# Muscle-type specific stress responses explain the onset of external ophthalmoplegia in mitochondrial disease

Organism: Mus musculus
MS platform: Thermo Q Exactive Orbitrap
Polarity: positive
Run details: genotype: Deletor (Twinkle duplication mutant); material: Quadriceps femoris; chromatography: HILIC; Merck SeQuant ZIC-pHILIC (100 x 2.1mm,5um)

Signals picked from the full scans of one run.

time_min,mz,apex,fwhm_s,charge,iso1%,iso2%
14.42,114.066,2.9e6,5,-,-,-
14.42,83.060,1.9e6,5,-,-,-
14.44,156.077,2.0e6,12,-,-,-
14.44,189.135,1.8e6,16,1,7,-
14.44,137.046,6.3e5,10,-,-,-
14.44,82.053,4.7e5,69,1,6,-
14.48,83.060,1.9e6,10,-,-,-
14.48,123.055,1.7e6,23,-,-,-
14.48,244.141,3.6e5,14,-,-,-
14.54,104.071,2.1e6,20,-,-,-
14.54,90.055,9.5e5,63,-,-,-
14.54,141.051,1.9e5,76,-,-,-
14.60,246.156,4.7e5,17,1,12,-
14.64,59.061,1.7e6,35,-,-,-
14.64,132.102,1.1e6,13,-,-,-
14.66,203.007,5.5e5,88,-,-,-
14.68,193.132,1.5e6,8,2,18,-
14.68,139.018,1.9e5,105,-,-,-
14.84,132.102,2.5e6,15,1,7,-
14.84,137.046,7.6e5,31,-,-,-
14.84,84.081,2.0e5,6,-,-,-
14.86,104.071,1.9e6,8,-,-,-
14.86,123.055,1.6e6,11,-,-,-
14.88,123.594,2.1e6,5,-,-,-
14.88,83.060,2.1e6,8,-,-,-
14.88,59.061,2.0e6,9,-,-,-
14.88,156.077,1.7e6,46,-,-,-
14.88,61.040,1.4e6,19,-,-,-
14.88,123.040,9.5e5,123,1,5,-
14.88,164.128,7.4e5,19,-,-,-
14.88,72.081,5.3e5,77,1,9,-
14.88,136.022,4.3e5,69,-,-,-
14.88,117.102,1.9e5,42,-,-,-
14.88,124.096,1.9e5,11,-,-,-
14.90,95.060,8.3e5,8,-,-,-
14.90,113.084,1.7e5,41,-,-,-
14.94,59.061,1.6e6,26,-,-,-
14.94,290.171,3.9e5,14,-,-,-
14.94,246.198,2.5e5,14,-,-,-
14.94,246.202,2.0e5,12,-,-,-
14.96,229.155,5.4e5,16,1,12,-
14.96,139.123,4.1e5,51,-,-,-
14.96,58.065,3.6e5,14,-,-,-
14.96,194.139,1.6e5,16,-,-,-
14.96,457.269,1.5e5,7,-,-,-
14.97,247.179,1.0e6,14,-,-,-
14.97,58.064,1.7e5,12,-,-,-
14.99,147.106,3.8e5,14,-,-,-
15.03,83.060,1.4e6,6,-,-,-
15.03,246.171,4.7e5,11,-,-,-
15.03,301.191,2.8e5,15,-,-,-
15.05,293.218,2.5e6,13,1,13,-
15.05,358.201,2.3e6,16,1,13,5
15.05,129.102,1.6e6,14,1,8,-
15.05,203.223,7.5e5,20,1,17,-
15.05,169.095,4.9e5,25,1,12,-
15.05,315.188,3.6e5,15,1,21,17
15.05,340.190,1.5e5,18,-,-,-
15.07,148.110,5.6e5,14,-,-,-
15.07,212.106,1.9e5,22,-,-,-
15.07,212.087,1.5e5,24,-,-,-
15.09,104.071,1.4e6,5,-,-,-
15.09,300.689,1.1e6,14,1,8,-
15.09,95.060,8.5e5,13,1,6,-
15.09,147.118,3.3e5,18,-,-,-
15.09,60.056,2.6e5,44,-,-,-
15.09,147.121,1.7e5,18,-,-,-
15.09,413.164,1.6e5,20,1,30,-
15.11,128.071,3.6e5,19,-,-,-
15.13,252.163,3.1e5,14,2,31,-
15.15,210.109,1.7e5,25,-,-,-
15.17,60.045,2.4e5,33,-,-,-
15.17,212.085,2.0e5,20,-,-,-
15.19,61.040,1.3e6,8,-,-,-
15.21,118.086,2.9e6,9,-,-,-
15.21,95.060,8.3e5,21,-,-,-
15.21,267.059,2.0e5,18,-,-,-
15.23,174.124,1.9e5,11,-,-,-
15.25,114.066,2.9e6,6,-,-,-
15.35,114.066,3.0e6,10,-,-,-
15.35,104.071,1.7e6,21,-,-,-
15.35,61.040,1.2e6,21,-,-,-
15.35,90.055,7.6e5,26,-,-,-
15.35,76.076,2.3e5,20,-,-,-
15.51,239.139,2.4e6,9,1,13,-
15.51,178.134,1.3e6,43,-,-,-
15.51,203.007,1.0e6,5,1,11,12
15.51,222.113,8.7e5,39,1,12,-
15.51,194.118,5.8e5,110,-,-,-
15.51,241.155,4.0e5,8,1,16,-
15.51,202.180,3.9e5,14,-,-,-
15.51,209.154,3.0e5,5,-,-,-
15.51,139.018,2.9e5,252,-,-,-
15.51,176.962,2.7e5,11,-,-,-
15.51,218.984,2.7e5,5,-,-,-
15.51,300.646,2.7e5,19,2,31,-
15.51,193.134,2.5e5,5,-,-,-
15.51,198.185,2.4e5,11,-,-,-
15.51,196.170,2.2e5,6,-,-,-
15.51,259.957,1.9e5,5,-,-,-
15.51,228.232,1.8e5,6,-,-,-
15.51,234.077,1.7e5,24,-,-,-
15.51,300.984,1.7e5,15,-,-,-
15.51,124.041,1.7e5,17,-,-,-
15.51,291.640,1.7e5,5,2,26,-
15.51,221.017,1.6e5,5,-,-,-
15.51,213.094,1.5e5,45,-,-,-
15.55,59.061,1.7e6,15,-,-,-
15.55,60.045,2.2e5,14,-,-,-
15.57,61.040,1.2e6,8,-,-,-
15.57,70.065,4.4e5,6,-,-,-
15.59,176.117,1.6e6,19,-,-,-
15.59,203.223,7.5e5,15,1,10,-
15.59,139.123,4.2e5,28,-,-,-
15.59,197.101,4.0e5,22,-,-,-
15.59,235.098,1.7e5,18,-,-,-
15.64,127.098,3.0e5,14,-,-,-
15.66,83.060,1.9e6,13,-,-,-
15.66,349.231,9.3e5,13,1,13,-
15.66,386.207,8.7e5,15,1,15,6
15.66,175.113,7.6e5,15,-,-,-
15.66,130.098,7.3e5,17,-,-,-
15.66,70.065,4.6e5,4,-,-,-
15.66,177.123,3.7e5,15,1,11,-
15.66,368.196,1.6e5,12,-,-,-
15.68,175.111,9.6e5,14,-,-,-
15.68,175.125,5.5e5,22,-,-,-
15.68,175.129,3.2e5,15,-,-,-
15.68,175.180,2.1e5,8,-,-,-
15.72,175.127,7.4e5,18,-,-,-
15.72,175.182,2.0e5,19,-,-,-
15.74,158.093,2.0e6,15,-,-,-
15.74,70.065,4.4e5,13,-,-,-
15.74,238.115,3.4e5,21,1,13,-
15.74,175.132,1.6e5,22,-,-,-
15.92,123.040,1.2e6,59,1,12,15
15.92,164.067,3.2e5,440,-,-,-
15.92,70.065,1.8e5,50,-,-,-
15.92,166.046,1.8e5,61,-,-,-
16.04,104.071,1.6e6,34,-,-,-
16.04,137.046,5.6e5,46,-,-,-
16.04,136.022,4.1e5,56,-,-,-
16.04,300.984,1.6e5,84,-,-,-
16.06,61.040,1.1e6,44,-,-,-
16.06,139.123,4.2e5,13,-,-,-
16.06,176.962,2.3e5,24,-,-,-
16.06,81.045,1.9e5,102,-,-,-
16.14,255.098,1.9e5,32,-,-,-
16.18,59.061,1.6e6,23,-,-,-
16.18,72.081,5.0e5,39,-,-,-
16.18,189.135,3.2e5,17,1,10,-
16.24,86.096,2.2e5,39,-,-,-
16.26,137.046,4.6e5,18,-,-,-
16.34,104.071,1.6e6,12,-,-,-
16.34,83.060,1.3e6,6,-,-,-
16.40,83.060,1.3e6,8,-,-,-
16.42,139.123,4.0e5,11,-,-,-
16.50,104.071,1.3e6,5,-,-,-
16.58,83.060,1.1e6,10,-,-,-
16.64,137.071,1.5e6,8,-,-,-
16.66,83.060,1.2e6,19,-,-,-
16.66,139.123,3.5e5,11,-,-,-
16.76,114.066,2.9e6,22,-,-,-
16.76,137.071,1.8e6,14,1,7,-
16.94,104.071,1.7e6,37,-,-,-
16.94,136.022,4.1e5,31,-,-,-
17.02,83.060,1.3e6,13,-,-,-
17.02,59.061,1.3e6,13,-,-,-
17.04,203.007,9.8e5,49,1,10,13
17.04,284.197,8.2e5,229,-,-,-
17.04,218.984,2.6e5,42,-,-,-
17.04,259.957,1.9e5,5,-,-,-
17.04,212.085,1.8e5,42,-,-,-
17.24,123.055,1.7e6,56,-,-,-
17.24,59.061,1.4e6,20,-,-,-
17.24,83.060,1.2e6,40,-,-,-
17.24,90.055,7.6e5,12,-,-,-
17.24,139.123,4.8e5,32,-,-,-
17.24,136.022,3.7e5,17,-,-,-
17.38,137.046,4.1e5,110,-,-,-
17.56,59.061,1.3e6,6,-,-,-
17.58,104.071,1.7e6,31,-,-,-
17.58,90.055,6.1e5,25,-,-,-
17.58,75.100,4.9e5,174,-,-,-
17.58,139.123,4.8e5,20,-,-,-
17.58,69.045,3.0e5,327,-,-,-
17.64,59.061,1.4e6,12,-,-,-
17.66,114.066,2.2e6,5,-,-,-
17.74,118.086,2.7e6,23,-,-,-
17.74,104.071,1.6e6,14,-,-,-
17.74,123.055,1.5e6,23,-,-,-
17.88,114.066,2.4e6,8,-,-,-
17.88,83.060,9.2e5,12,-,-,-
17.88,139.123,4.8e5,28,-,-,-
17.90,59.061,1.3e6,11,-,-,-
18.00,136.022,3.8e5,43,-,-,-
18.02,114.066,2.4e6,6,-,-,-
18.02,83.060,8.0e5,8,-,-,-
18.10,123.055,1.5e6,8,-,-,-
18.10,112.087,9.2e5,22,-,-,-
